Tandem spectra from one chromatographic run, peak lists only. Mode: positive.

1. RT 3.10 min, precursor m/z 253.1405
    104.066/19
    118.094/24
    125.982/23
    169.983/28
    172.095/55
    172.131/13
    173.097/34
    175.046/18
    195.081/26
    207.097/30
    212.090/16
    235.081/18
    237.128/16
    253.139/100

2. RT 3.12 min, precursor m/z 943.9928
    309.208/26
    367.211/26
    396.195/28
    438.979/21
    463.143/19
    497.109/26
    535.144/16
    580.112/15
    603.185/21
    634.041/15
    673.134/17
    675.659/17
    679.089/17
    686.908/21
    695.862/17
    696.020/23
    715.103/15
    781.974/31
    831.206/18
    892.992/17
    915.721/15
    943.989/100

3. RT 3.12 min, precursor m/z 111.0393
    82.995/34
    87.003/100
    88.024/85
    91.020/95
    98.027/26
    99.015/86

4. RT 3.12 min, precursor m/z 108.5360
    87.003/57
    87.033/63
    87.092/25
    92.047/73
    97.030/100
    98.014/71

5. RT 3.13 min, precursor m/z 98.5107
    79.018/100
    87.003/33
    88.026/46
    91.028/40
    96.007/21

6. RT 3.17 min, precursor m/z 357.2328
    102.080/64
    171.110/48
    176.934/65
    177.112/55
    199.178/48
    210.112/58
    212.084/44
    221.144/100
    232.125/97
    233.062/53
    254.140/58
    275.114/44
    276.153/48
    318.048/47
    325.192/44
    330.194/62
    333.149/44
    337.166/50
    340.208/97
    340.714/50
    351.202/51
    355.198/78

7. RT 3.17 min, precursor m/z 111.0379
    87.004/100
    88.023/90
    88.043/85
    90.007/76
    96.007/76
    97.026/72
    99.010/94
    99.026/23
    102.033/77

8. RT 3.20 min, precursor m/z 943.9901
    297.108/20
    323.056/32
    336.929/45
    362.128/26
    376.985/25
    396.199/18
    427.151/33
    485.092/23
    488.117/20
    497.078/20
    499.075/23
    604.209/31
    641.209/21
    681.142/22
    702.138/23
    725.635/39
    734.115/21
    757.257/20
    780.068/20
    808.891/21
    812.026/20
    943.993/100

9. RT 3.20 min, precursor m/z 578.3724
    89.062/17
    103.077/17
    133.080/20
    147.101/22
    178.113/18
    230.052/16
    231.051/15
    297.176/17
    318.956/15
    343.176/18
    344.016/19
    353.232/16
    356.096/19
    392.059/16
    394.179/17
    439.132/27
    439.236/23
    473.316/17
    540.344/19
    561.362/17
    575.095/18
    578.372/100

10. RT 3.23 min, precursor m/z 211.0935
    87.046/57
    97.989/40
    130.087/100
    132.849/36
    135.086/69
    153.049/50
    173.181/58
    175.098/52
    181.075/19
    192.102/38
    192.998/53
    195.119/49
    211.091/65

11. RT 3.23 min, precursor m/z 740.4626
    109.068/55
    133.083/42
    177.112/88
    211.098/47
    243.991/42
    264.153/39
    379.208/38
    392.779/51
    425.886/44
    451.233/44
    461.992/45
    467.942/43
    500.230/79
    525.024/42
    530.912/39
    612.975/46
    630.018/43
    655.575/67
    681.189/41
    723.431/41
    725.448/43
    740.455/100

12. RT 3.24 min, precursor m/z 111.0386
    83.083/100
    87.005/96
    99.013/90
    111.038/86

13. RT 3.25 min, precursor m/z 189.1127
    83.048/44
    91.115/46
    93.067/48
    105.966/36
    108.043/59
    125.094/100
    130.087/88
    133.150/48
    135.088/14
    144.099/32
    160.146/31
    161.046/11
    161.189/22
    166.983/41
    171.099/81
    172.105/48
    186.094/42

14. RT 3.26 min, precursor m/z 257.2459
    99.113/74
    107.085/46
    111.041/61
    120.987/61
    123.113/76
    131.105/59
    162.992/39
    198.069/85
    199.967/36
    207.094/53
    216.888/93
    223.030/68
    241.093/100

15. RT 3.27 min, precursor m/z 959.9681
    295.151/21
    315.126/15
    349.164/16
    472.275/16
    504.785/18
    528.159/18
    534.790/20
    549.938/22
    599.179/19
    602.205/18
    611.278/18
    628.916/16
    638.856/16
    670.780/18
    708.262/18
    748.399/23
    751.840/19
    774.195/18
    774.930/16
    864.974/19
    903.209/20
    959.971/100

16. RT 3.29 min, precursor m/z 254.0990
    95.049/67
    95.115/21
    100.049/73
    121.105/42
    123.078/39
    137.132/52
    159.049/59
    170.975/58
    172.096/100
    176.034/30
    187.120/46
    191.109/47
    213.003/59
    234.947/30
    235.124/51
    237.223/54
    239.146/36
    240.159/40
    244.112/25
    254.102/82

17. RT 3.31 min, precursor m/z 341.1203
    123.115/36
    144.080/35
    152.985/29
    169.052/28
    171.022/32
    171.058/25
    173.077/28
    177.088/36
    181.049/26
    184.992/40
    196.057/15
    220.909/48
    231.986/32
    266.069/20
    267.164/35
    267.202/18
    301.096/15
    327.210/30
    330.177/25
    339.134/38
    339.258/29
    341.120/100

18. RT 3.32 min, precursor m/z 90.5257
    82.534/36
    87.994/32
    88.023/100
    88.243/27

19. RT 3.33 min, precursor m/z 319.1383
    95.084/17
    104.139/20
    140.962/16
    152.079/26
    156.062/20
    173.081/100
    174.085/14
    175.091/16
    203.057/9
    239.125/16
    250.059/18
    272.076/21
    277.086/25
    283.158/14
    285.175/19
    286.069/20
    296.023/17
    301.000/10
    301.148/15
    306.975/8
    319.140/16

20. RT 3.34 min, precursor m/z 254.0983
    87.040/46
    135.079/25
    140.146/16
    172.096/100
    173.983/41
    192.052/34
    194.077/30
    195.092/27
    207.054/26
    217.102/39
    231.033/51
    239.113/33
    239.153/45
    239.186/35
    245.104/54

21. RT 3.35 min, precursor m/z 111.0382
    88.023/100
    89.867/19
    96.009/26
    99.013/87
    100.033/45
    106.034/39

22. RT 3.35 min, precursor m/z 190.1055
    88.080/38
    109.027/33
    121.967/52
    125.094/45
    130.084/35
    131.086/48
    131.948/27
    133.122/21
    142.968/59
    152.968/38
    158.057/41
    171.087/24
    172.089/37
    173.938/34
    186.965/55
    190.108/100

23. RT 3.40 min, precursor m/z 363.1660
    111.041/24
    147.040/21
    156.077/24
    173.079/100
    173.105/24
    174.082/35
    174.101/24
    199.125/21
    202.115/21
    203.106/21
    206.017/21
    217.104/45
    218.102/21
    223.122/26
    235.121/23
    239.996/21
    247.084/21
    251.044/27
    281.064/21
    345.216/21
    346.158/32
    361.230/23

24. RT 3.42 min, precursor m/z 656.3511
    171.076/24
    181.047/45
    186.123/26
    200.125/28
    207.160/30
    240.082/29
    246.110/32
    253.098/25
    254.096/25
    257.156/24
    296.183/27
    341.157/30
    390.219/26
    424.836/26
    442.295/30
    548.792/26
    603.332/35
    607.318/38
    610.335/25
    612.650/30
    629.240/28
    656.343/100

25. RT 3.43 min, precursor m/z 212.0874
    89.057/41
    109.098/9
    130.085/100
    131.089/10
    133.081/41
    149.061/38
    151.981/36
    159.021/43
    167.093/45
    177.090/23
    193.004/39
    195.073/41
    195.100/51
    195.130/41
    195.153/15
    197.107/31
    210.115/41

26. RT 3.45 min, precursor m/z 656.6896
    181.057/80
    189.083/62
    212.087/68
    263.136/75
    276.001/70
    283.185/86
    298.013/63
    299.160/75
    301.085/68
    343.113/79
    347.113/70
    373.162/72
    394.219/70
    410.121/63
    415.160/73
    424.222/72
    511.277/73
    523.290/73
    541.277/84
    600.668/100
    612.330/63
    642.624/100

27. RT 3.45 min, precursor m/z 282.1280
    108.087/30
    147.078/58
    150.024/36
    157.164/31
    186.117/100
    219.873/45
    223.128/41
    225.193/34
    233.119/38
    238.114/36
    240.057/40
    247.234/24
    247.947/46
    259.988/44
    276.874/40

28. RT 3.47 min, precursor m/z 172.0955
    81.072/59
    95.084/100
    136.044/59
    148.983/54
    149.011/52
    154.971/45
    155.105/67
    162.000/45
    172.099/87

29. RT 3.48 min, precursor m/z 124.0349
    88.022/68
    89.064/95
    91.030/100
    97.065/68
    97.100/57
    100.031/70
    102.033/77

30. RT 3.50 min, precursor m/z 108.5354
    87.001/84
    90.946/91
    96.007/96
    97.024/100
    106.019/74

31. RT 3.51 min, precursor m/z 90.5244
    77.996/21
    79.016/100
    88.023/33

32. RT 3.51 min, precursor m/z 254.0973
    123.115/22
    140.038/24
    169.090/35
    170.079/4
    172.097/100
    186.104/24
    194.088/21
    195.153/6
    212.010/17
    218.026/10
    254.097/61

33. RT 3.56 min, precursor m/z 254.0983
    80.945/41
    87.044/38
    120.989/41
    131.980/38
    153.128/31
    170.095/27
    172.097/43
    173.100/41
    185.129/43
    188.998/36
    191.106/31
    211.090/35
    212.012/41
    212.994/41
    214.008/39
    218.925/30
    234.113/37
    234.947/32
    235.051/37
    238.130/43
    239.146/35
    254.096/100

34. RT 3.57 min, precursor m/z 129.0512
    89.999/100
    111.045/46
    129.053/61

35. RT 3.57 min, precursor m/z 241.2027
    106.067/25
    108.078/31
    123.113/30
    151.076/23
    157.995/28
    163.073/28
    176.084/39
    177.983/29
    181.129/23
    183.144/18
    195.122/27
    197.822/16
    207.140/42
    210.094/28
    223.023/26
    227.025/16
    231.054/21
    241.203/100

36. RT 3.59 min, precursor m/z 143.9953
    84.957/47
    109.100/43
    121.967/41
    131.962/67
    143.997/100

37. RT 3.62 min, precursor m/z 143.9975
    78.935/7
    83.023/79
    84.957/44
    91.028/74
    100.029/70
    111.050/73
    120.978/72
    121.968/100
    126.999/77
    130.087/42

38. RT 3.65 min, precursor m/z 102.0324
    84.958/40
    88.024/54
    97.028/100
    100.031/68

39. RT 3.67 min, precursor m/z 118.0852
    100.950/10
    111.965/14
    118.084/100

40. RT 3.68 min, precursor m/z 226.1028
    113.055/92
    127.071/95
    127.127/27
    149.130/100
    153.086/80
    162.001/27
    167.098/20
    173.097/82
    181.038/38
    192.088/40
    210.149/40
    226.101/65

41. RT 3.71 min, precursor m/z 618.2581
    177.104/30
    255.031/29
    257.137/37
    304.132/26
    313.202/26
    322.913/30
    369.133/25
    371.214/33
    383.147/28
    392.401/24
    393.966/24
    404.868/25
    429.141/28
    445.185/24
    448.976/38
    473.882/25
    544.645/28
    573.180/24
    612.861/32
    613.373/33
    615.014/24
    618.256/100

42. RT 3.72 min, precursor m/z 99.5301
    80.993/96
    87.005/76
    88.022/100
    91.028/88
    91.041/32
    97.028/76

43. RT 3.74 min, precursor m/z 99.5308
    86.999/14
    88.023/92
    97.026/100

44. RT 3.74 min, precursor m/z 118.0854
    96.009/20
    98.953/20
    100.954/19
    118.084/100

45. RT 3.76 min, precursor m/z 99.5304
    81.069/38
    88.022/42
    97.029/100

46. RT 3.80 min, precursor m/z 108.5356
    86.007/33
    87.004/100
    90.946/40
    98.012/46

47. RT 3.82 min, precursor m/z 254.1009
    101.093/42
    153.021/31
    155.016/12
    156.015/30
    170.051/27
    172.094/100
    173.048/39
    173.092/20
    173.137/29
    174.190/20
    177.097/31
    184.158/32
    186.123/30
    195.036/24
    195.153/40
    199.170/30
    210.859/28
    212.114/35
    213.024/33
    235.097/29
    238.155/27
    254.103/71

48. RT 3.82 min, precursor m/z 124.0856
    81.070/39
    84.018/41
    89.034/11
    90.994/14
    91.028/44
    100.030/35
    102.017/29
    105.082/37
    124.085/100

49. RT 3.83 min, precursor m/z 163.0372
    84.961/28
    86.962/20
    99.069/20
    119.045/13
    121.064/24
    122.046/25
    123.082/34
    127.089/13
    128.929/13
    128.989/32
    135.037/21
    137.057/31
    138.984/31
    139.982/24
    143.084/24
    145.101/23
    147.078/25
    151.066/28
    163.038/100

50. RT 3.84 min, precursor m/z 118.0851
    117.937/25
    118.086/100

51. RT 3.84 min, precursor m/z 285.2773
    89.057/34
    103.074/35
    121.099/38
    139.075/42
    141.103/34
    149.062/31
    150.112/37
    163.146/38
    201.060/33
    225.032/31
    227.014/28
    238.066/25
    243.231/24
    251.110/27
    256.873/24
    257.077/28
    257.125/33
    262.991/28
    266.034/30
    266.884/29
    268.142/35
    285.275/100

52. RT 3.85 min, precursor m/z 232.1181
    87.051/74
    123.082/30
    130.080/45
    153.094/51
    159.044/41
    168.938/38
    172.093/100
    190.063/37
    190.112/32
    193.048/32
    205.099/47
    207.988/39
    209.962/62
    210.946/39
    213.922/71
    232.122/56

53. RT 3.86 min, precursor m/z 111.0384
    87.005/100
    88.019/71
    96.008/67
    97.029/45
    99.012/34
    100.035/34
    108.012/45

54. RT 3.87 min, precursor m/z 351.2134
    137.106/11
    151.996/15
    188.035/19
    198.105/14
    216.128/5
    238.099/10
    250.886/10
    270.095/13
    272.207/6
    284.977/17
    289.086/10
    295.906/17
    302.706/19
    331.131/13
    333.091/10
    333.123/14
    333.301/14
    336.287/19
    343.765/4
    349.212/11
    351.212/100

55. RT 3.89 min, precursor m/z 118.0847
    82.013/25
    99.044/23
    101.026/28
    102.052/27
    113.962/11
    118.085/100

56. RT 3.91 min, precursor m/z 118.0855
    118.086/100

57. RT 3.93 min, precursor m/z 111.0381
    78.009/48
    79.017/56
    87.000/50
    88.022/78
    88.103/18
    92.936/29
    96.008/53
    97.030/85
    97.044/40
    99.015/68
    100.036/54
    102.034/100
    106.032/54
    108.012/48
    111.037/62

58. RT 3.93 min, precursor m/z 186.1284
    99.060/19
    103.054/20
    112.990/19
    127.091/15
    130.148/2
    139.115/20
    145.098/17
    145.115/17
    146.106/19
    162.961/17
    163.114/100
    164.118/21
    167.049/25
    167.950/13
    180.023/25
    181.123/47
    186.130/38

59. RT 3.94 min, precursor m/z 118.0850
    78.012/10
    100.884/10
    101.000/14
    118.085/100

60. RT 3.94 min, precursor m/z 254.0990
    95.084/53
    98.986/63
    101.096/55
    126.026/31
    135.963/29
    136.084/43
    149.986/28
    150.932/54
    167.067/39
    172.100/70
    173.097/37
    177.098/45
    179.022/45
    213.018/49
    215.185/69
    218.020/36
    224.097/38
    226.077/42
    237.079/37
    238.179/34
    243.126/41
    254.100/100

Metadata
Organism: Homo sapiens
Instrument: maXis
Sample: treatment: personal products before study; time: week 0; method: C18 positive ESI, maXis Q-TOF; clinical group: healthy; material: skin swab, Foot
Title: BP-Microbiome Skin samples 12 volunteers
